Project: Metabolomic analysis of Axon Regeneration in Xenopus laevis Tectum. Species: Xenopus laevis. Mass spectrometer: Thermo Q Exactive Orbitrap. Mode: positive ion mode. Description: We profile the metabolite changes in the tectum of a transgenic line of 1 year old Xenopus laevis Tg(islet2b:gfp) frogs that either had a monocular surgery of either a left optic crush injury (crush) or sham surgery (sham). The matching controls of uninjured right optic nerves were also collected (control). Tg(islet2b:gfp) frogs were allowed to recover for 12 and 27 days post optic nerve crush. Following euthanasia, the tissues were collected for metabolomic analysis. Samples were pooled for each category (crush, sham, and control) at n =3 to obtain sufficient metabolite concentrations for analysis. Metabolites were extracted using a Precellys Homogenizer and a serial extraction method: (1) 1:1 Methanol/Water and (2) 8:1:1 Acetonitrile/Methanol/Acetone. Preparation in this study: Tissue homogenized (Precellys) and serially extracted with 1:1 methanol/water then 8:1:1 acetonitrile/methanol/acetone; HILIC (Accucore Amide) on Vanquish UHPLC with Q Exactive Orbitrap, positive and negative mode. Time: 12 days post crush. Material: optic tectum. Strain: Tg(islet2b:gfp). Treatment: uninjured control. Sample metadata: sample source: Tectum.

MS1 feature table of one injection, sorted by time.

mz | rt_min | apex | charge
285.289 | 0.62 | 4.0e4 | -
312.361 | 0.62 | 3.6e4 | -
280.299 | 0.62 | 3.6e4 | -
206.102 | 0.62 | 3.5e4 | -
254.283 | 0.62 | 3.5e4 | -
283.174 | 0.62 | 3.4e4 | -
122.096 | 0.62 | 3.3e4 | -
305.156 | 0.64 | 4.6e5 | 1
261.130 | 0.64 | 3.7e5 | 1
69.045 | 0.64 | 2.2e5 | -
100.112 | 0.64 | 2.2e5 | -
103.095 | 0.64 | 1.9e5 | -
95.061 | 0.64 | 1.8e5 | -
365.156 | 0.64 | 1.6e5 | 1
409.182 | 0.64 | 1.2e5 | 1
81.045 | 0.64 | 1.2e5 | -
321.130 | 0.64 | 1.2e5 | 1
453.208 | 0.64 | 1.1e5 | 1
483.247 | 0.64 | 1.1e5 | -
111.092 | 0.64 | 1.1e5 | -
123.079 | 0.64 | 9.7e4 | -
524.315 | 0.64 | 9.2e4 | -
331.208 | 0.64 | 8.8e4 | 1
449.286 | 0.64 | 8.6e4 | 1
97.076 | 0.64 | 8.4e4 | -
553.312 | 0.64 | 8.4e4 | 1
699.425 | 0.64 | 8.3e4 | -
587.273 | 0.64 | 7.8e4 | 1
597.338 | 0.64 | 7.7e4 | 1
416.284 | 0.64 | 7.7e4 | -
342.336 | 0.64 | 7.0e4 | -
631.299 | 0.64 | 6.8e4 | 1
101.108 | 0.64 | 6.5e4 | -
242.284 | 0.64 | 6.4e4 | 1
641.364 | 0.64 | 6.1e4 | -
94.065 | 0.64 | 6.0e4 | -
550.349 | 0.64 | 6.0e4 | 1
108.081 | 0.64 | 5.8e4 | -
541.261 | 0.64 | 5.6e4 | -
509.286 | 0.64 | 5.4e4 | -
560.414 | 0.64 | 5.2e4 | -
675.325 | 0.64 | 5.2e4 | -
439.221 | 0.64 | 4.6e4 | -
685.391 | 0.64 | 4.4e4 | -
594.375 | 0.64 | 4.4e4 | -
528.276 | 0.64 | 4.2e4 | -
371.091 | 0.64 | 4.2e4 | -
405.260 | 0.64 | 4.2e4 | -
460.310 | 0.64 | 4.1e4 | -
719.351 | 0.64 | 3.5e4 | -
604.440 | 0.66 | 4.0e4 | -
282.315 | 0.74 | 4.4e5 | 1
360.361 | 0.74 | 4.3e5 | 1
261.130 | 0.74 | 4.3e5 | 1
273.166 | 0.74 | 4.2e5 | 1
349.182 | 0.74 | 3.9e5 | 1
203.175 | 0.74 | 3.8e5 | -
429.372 | 0.74 | 3.6e5 | 1
263.088 | 0.74 | 3.3e5 | 1
118.123 | 0.74 | 3.2e5 | -
217.104 | 0.74 | 3.0e5 | -
365.156 | 0.74 | 2.8e5 | 1
393.208 | 0.74 | 2.8e5 | 1
353.144 | 0.74 | 2.7e5 | 1
318.291 | 0.74 | 2.6e5 | -
476.305 | 0.74 | 2.6e5 | 1
409.182 | 0.74 | 2.6e5 | 1
346.309 | 0.74 | 2.6e5 | 1
324.150 | 0.74 | 2.6e5 | 1
453.208 | 0.74 | 2.4e5 | -
144.982 | 0.74 | 2.2e5 | -
321.130 | 0.74 | 2.2e5 | 1
233.201 | 0.74 | 2.1e5 | 1
493.312 | 0.74 | 2.0e5 | 1
118.086 | 0.74 | 1.8e5 | -
132.102 | 0.74 | 1.8e5 | -
437.234 | 0.74 | 1.8e5 | 1
155.144 | 0.74 | 1.8e5 | -
520.331 | 0.74 | 1.7e5 | -
527.273 | 0.74 | 1.7e5 | 1
497.234 | 0.74 | 1.7e5 | -
537.338 | 0.74 | 1.5e5 | 1
296.294 | 0.74 | 1.5e5 | -
553.312 | 0.74 | 1.4e5 | 1
483.247 | 0.74 | 1.4e5 | 1
597.338 | 0.74 | 1.4e5 | 1
449.286 | 0.74 | 1.4e5 | 1
277.104 | 0.74 | 1.3e5 | -
318.278 | 0.74 | 1.3e5 | 1
541.261 | 0.74 | 1.3e5 | -
641.364 | 0.74 | 1.3e5 | -
631.299 | 0.74 | 1.3e5 | 1
587.273 | 0.74 | 1.3e5 | 1
146.980 | 0.74 | 1.2e5 | -
581.364 | 0.74 | 1.2e5 | 1
277.113 | 0.74 | 1.2e5 | 1
312.289 | 0.74 | 1.2e5 | -
326.377 | 0.74 | 1.2e5 | 1
481.261 | 0.74 | 1.2e5 | -
571.299 | 0.74 | 1.1e5 | 1
331.208 | 0.74 | 1.1e5 | -
342.336 | 0.74 | 1.1e5 | -
87.092 | 0.74 | 1.1e5 | -
111.092 | 0.74 | 1.1e5 | -
509.286 | 0.74 | 1.0e5 | -
348.325 | 0.74 | 1.0e5 | -
228.268 | 0.74 | 1.0e5 | -
615.325 | 0.74 | 1.0e5 | 1
675.325 | 0.74 | 9.9e4 | 1
314.304 | 0.74 | 9.9e4 | -
153.138 | 0.74 | 9.7e4 | -
543.247 | 0.74 | 9.7e4 | 1
449.347 | 0.74 | 9.4e4 | 1
320.288 | 0.74 | 9.3e4 | -
270.278 | 0.74 | 9.2e4 | -
685.391 | 0.74 | 9.1e4 | -
564.357 | 0.74 | 8.8e4 | 1
337.145 | 0.74 | 8.7e4 | -
719.351 | 0.74 | 7.9e4 | 1
330.315 | 0.74 | 7.6e4 | -
585.287 | 0.74 | 7.3e4 | -
525.287 | 0.74 | 7.1e4 | 1
659.351 | 0.74 | 7.1e4 | 1
251.185 | 0.74 | 7.1e4 | -
242.284 | 0.74 | 7.1e4 | -
366.291 | 0.74 | 7.1e4 | -
320.294 | 0.74 | 6.6e4 | -
268.211 | 0.74 | 6.6e4 | -
786.475 | 0.74 | 6.4e4 | -
97.076 | 0.74 | 6.3e4 | -
374.341 | 0.74 | 6.1e4 | -
150.127 | 0.74 | 5.8e4 | -
405.260 | 0.74 | 5.7e4 | -
160.133 | 0.74 | 5.7e4 | -
428.336 | 0.74 | 5.5e4 | -
608.383 | 0.74 | 5.4e4 | -
338.260 | 0.74 | 5.3e4 | -
347.167 | 0.74 | 5.2e4 | -
127.123 | 0.74 | 5.2e4 | -
280.299 | 0.74 | 5.0e4 | -
371.091 | 0.74 | 5.0e4 | -
285.327 | 0.74 | 4.9e4 | -
233.078 | 0.74 | 4.8e4 | -
205.191 | 0.74 | 4.7e4 | -
313.320 | 0.74 | 4.7e4 | -
629.313 | 0.74 | 4.6e4 | -
122.096 | 0.74 | 4.6e4 | -
155.154 | 0.74 | 4.5e4 | -
407.167 | 0.74 | 4.5e4 | -
729.416 | 0.74 | 4.4e4 | -
285.289 | 0.74 | 4.3e4 | -
270.315 | 0.74 | 4.2e4 | -
569.313 | 0.74 | 4.2e4 | -
465.260 | 0.74 | 4.0e4 | -
169.170 | 0.74 | 4.0e4 | -
340.320 | 0.74 | 3.9e4 | -
303.141 | 0.74 | 3.9e4 | -
172.169 | 0.74 | 3.9e4 | -
391.193 | 0.74 | 3.8e4 | -
148.133 | 0.74 | 3.7e4 | -
254.284 | 0.74 | 3.7e4 | -
356.315 | 0.74 | 3.6e4 | -
174.149 | 0.74 | 3.6e4 | -
186.185 | 0.74 | 3.5e4 | -
121.974 | 0.74 | 3.5e4 | -
115.123 | 0.74 | 3.3e4 | -
289.140 | 0.74 | 3.3e4 | -
773.443 | 0.74 | 3.3e4 | -
498.398 | 0.76 | 2.1e5 | -
556.440 | 0.76 | 1.9e5 | -
570.456 | 0.76 | 1.8e5 | -
327.072 | 0.76 | 1.6e5 | -
484.383 | 0.76 | 1.6e5 | -
708.509 | 0.76 | 1.4e5 | 1
680.478 | 0.76 | 9.2e4 | -
625.390 | 0.76 | 8.7e4 | 1
444.307 | 0.76 | 7.5e4 | -
202.180 | 0.76 | 6.4e4 | -
591.385 | 0.76 | 6.3e4 | -
669.416 | 0.76 | 6.2e4 | 1
526.357 | 0.76 | 5.4e4 | -
577.369 | 0.76 | 5.3e4 | -
703.378 | 0.76 | 5.1e4 | 1
447.382 | 0.76 | 4.4e4 | -
387.086 | 0.76 | 4.4e4 | -
540.373 | 0.76 | 3.9e4 | -
540.445 | 0.76 | 3.9e4 | -
946.775 | 0.76 | 3.7e4 | -
461.285 | 0.76 | 3.6e4 | -
299.305 | 0.76 | 3.5e4 | -
87.100 | 0.80 | 4.2e5 | -
95.061 | 0.80 | 3.6e5 | -
100.112 | 0.80 | 2.4e5 | -
116.107 | 0.80 | 2.3e5 | -
119.118 | 0.80 | 1.6e5 | -
81.045 | 0.80 | 1.6e5 | -
284.340 | 0.80 | 7.8e4 | -
101.108 | 0.80 | 7.8e4 | -
129.138 | 0.80 | 7.0e4 | -
81.988 | 0.80 | 6.8e4 | -
